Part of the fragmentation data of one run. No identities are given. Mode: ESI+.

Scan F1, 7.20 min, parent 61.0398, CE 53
BEGIN PEAKS
61.0401 [100]
END PEAKS

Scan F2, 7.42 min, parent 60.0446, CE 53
BEGIN PEAKS
60.0812 [8]
60.0449 [100]
END PEAKS

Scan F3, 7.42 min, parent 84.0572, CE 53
BEGIN PEAKS
74.0967 [33]
56.0501 [100]
END PEAKS

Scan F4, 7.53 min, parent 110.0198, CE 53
BEGIN PEAKS
93.4802 [59]
91.9507 [100]
63.4286 [55]
58.4739 [53]
57.1361 [52]
53.1220 [48]
53.0088 [51]
51.3549 [49]
END PEAKS

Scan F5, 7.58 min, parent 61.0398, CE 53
BEGIN PEAKS
61.0401 [100]
END PEAKS

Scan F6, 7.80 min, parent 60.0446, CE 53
BEGIN PEAKS
60.0812 [10]
60.0561 [13]
60.0449 [100]
END PEAKS

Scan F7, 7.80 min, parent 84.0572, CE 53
BEGIN PEAKS
74.0965 [24]
56.0500 [100]
END PEAKS

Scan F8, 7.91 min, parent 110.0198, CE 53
BEGIN PEAKS
91.9492 [100]
71.3050 [39]
68.4939 [37]
68.4735 [38]
65.7825 [47]
52.8910 [37]
50.1433 [42]
END PEAKS

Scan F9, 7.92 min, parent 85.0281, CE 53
BEGIN PEAKS
85.0286 [100]
57.0340 [16]
END PEAKS

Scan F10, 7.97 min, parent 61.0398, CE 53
BEGIN PEAKS
61.0401 [100]
END PEAKS

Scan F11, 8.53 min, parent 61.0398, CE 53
BEGIN PEAKS
61.0846 [3]
61.0401 [100]
END PEAKS

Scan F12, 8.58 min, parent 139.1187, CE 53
BEGIN PEAKS
92.1106 [100]
END PEAKS

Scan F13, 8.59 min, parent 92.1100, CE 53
BEGIN PEAKS
92.1105 [100]
74.0871 [8]
61.0648 [5]
59.0447 [3]
53.0683 [4]
52.0188 [8]
END PEAKS

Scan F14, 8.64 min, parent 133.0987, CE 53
BEGIN PEAKS
87.1000 [100]
86.0967 [21]
END PEAKS

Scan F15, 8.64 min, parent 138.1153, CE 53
BEGIN PEAKS
92.1105 [100]
91.1072 [86]
75.0758 [12]
END PEAKS

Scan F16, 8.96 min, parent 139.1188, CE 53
BEGIN PEAKS
92.1106 [100]
74.0868 [27]
61.0648 [6]
END PEAKS

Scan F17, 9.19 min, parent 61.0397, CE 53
BEGIN PEAKS
61.0401 [100]
61.0111 [22]
END PEAKS

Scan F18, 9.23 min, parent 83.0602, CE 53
BEGIN PEAKS
62.2834 [100]
END PEAKS

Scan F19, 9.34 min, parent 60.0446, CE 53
BEGIN PEAKS
60.0812 [24]
60.0560 [28]
60.0448 [100]
END PEAKS

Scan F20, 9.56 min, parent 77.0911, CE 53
BEGIN PEAKS
77.0915 [50]
61.0648 [41]
60.0570 [8]
59.0681 [100]
END PEAKS

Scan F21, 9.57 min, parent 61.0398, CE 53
BEGIN PEAKS
61.0845 [4]
61.0401 [100]
61.0111 [1]
END PEAKS

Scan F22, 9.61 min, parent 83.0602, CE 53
BEGIN PEAKS
83.0607 [100]
74.0966 [50]
END PEAKS

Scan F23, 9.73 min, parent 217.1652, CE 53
BEGIN PEAKS
158.1181 [100]
117.2238 [5]
102.0552 [5]
58.0656 [17]
50.4583 [5]
END PEAKS

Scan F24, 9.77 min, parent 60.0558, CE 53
BEGIN PEAKS
60.0811 [1]
60.0561 [100]
END PEAKS

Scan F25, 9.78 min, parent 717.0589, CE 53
BEGIN PEAKS
379.8306 [79]
294.2663 [100]
112.9499 [72]
61.0038 [62]
END PEAKS

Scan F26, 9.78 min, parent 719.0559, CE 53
BEGIN PEAKS
693.8366 [94]
247.5997 [78]
244.2422 [86]
200.0590 [80]
110.7169 [94]
75.1158 [83]
71.7721 [100]
71.5691 [73]
66.2938 [72]
56.7028 [72]
END PEAKS

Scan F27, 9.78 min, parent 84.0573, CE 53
BEGIN PEAKS
72.6270 [31]
60.7054 [30]
56.0500 [100]
52.1880 [24]
END PEAKS

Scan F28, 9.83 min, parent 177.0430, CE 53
BEGIN PEAKS
135.5519 [47]
118.8789 [52]
91.9498 [100]
77.4932 [47]
67.3206 [43]
END PEAKS

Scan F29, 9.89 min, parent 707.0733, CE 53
BEGIN PEAKS
231.9455 [31]
184.4431 [31]
128.2088 [26]
99.4874 [28]
93.2542 [30]
91.9493 [100]
77.4287 [26]
63.5230 [26]
61.2488 [24]
53.4394 [24]
50.3897 [27]
END PEAKS

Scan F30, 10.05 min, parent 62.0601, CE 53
BEGIN PEAKS
62.0605 [100]
53.9543 [2]
END PEAKS

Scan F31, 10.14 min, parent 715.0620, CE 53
BEGIN PEAKS
387.1506 [100]
226.0880 [75]
171.8949 [75]
108.3250 [74]
96.2529 [83]
76.4256 [65]
67.5504 [60]
65.7815 [74]
60.2848 [60]
58.5086 [61]
53.1662 [65]
END PEAKS

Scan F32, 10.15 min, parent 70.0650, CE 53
BEGIN PEAKS
70.0654 [100]
68.0497 [2]
END PEAKS

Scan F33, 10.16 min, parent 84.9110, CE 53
BEGIN PEAKS
84.9115 [100]
57.0338 [1]
END PEAKS

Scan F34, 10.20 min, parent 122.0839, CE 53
BEGIN PEAKS
122.0847 [14]
75.0759 [100]
END PEAKS

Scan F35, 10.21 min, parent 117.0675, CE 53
BEGIN PEAKS
71.0687 [100]
70.0654 [28]
59.0734 [7]
58.0656 [15]
END PEAKS

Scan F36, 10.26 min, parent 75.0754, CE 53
BEGIN PEAKS
75.0759 [100]
73.0602 [2]
END PEAKS

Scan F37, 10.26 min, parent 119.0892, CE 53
BEGIN PEAKS
75.0759 [89]
74.0787 [19]
74.0725 [100]
END PEAKS

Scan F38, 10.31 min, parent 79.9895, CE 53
BEGIN PEAKS
74.4108 [100]
53.7731 [89]
END PEAKS

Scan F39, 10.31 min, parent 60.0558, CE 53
BEGIN PEAKS
60.0812 [3]
60.0561 [100]
END PEAKS

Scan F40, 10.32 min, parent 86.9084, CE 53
BEGIN PEAKS
86.9089 [100]
END PEAKS

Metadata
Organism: Rattus norvegicus
Acquired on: Thermo Q Exactive Orbitrap
Study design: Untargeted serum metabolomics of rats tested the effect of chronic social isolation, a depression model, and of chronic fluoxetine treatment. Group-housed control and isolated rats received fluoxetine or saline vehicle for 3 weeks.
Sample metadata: health: control (group housed); treatment: fluoxetine; dose: 15 mg/kg/day; time: 3 weeks treatment; material: serum
Title: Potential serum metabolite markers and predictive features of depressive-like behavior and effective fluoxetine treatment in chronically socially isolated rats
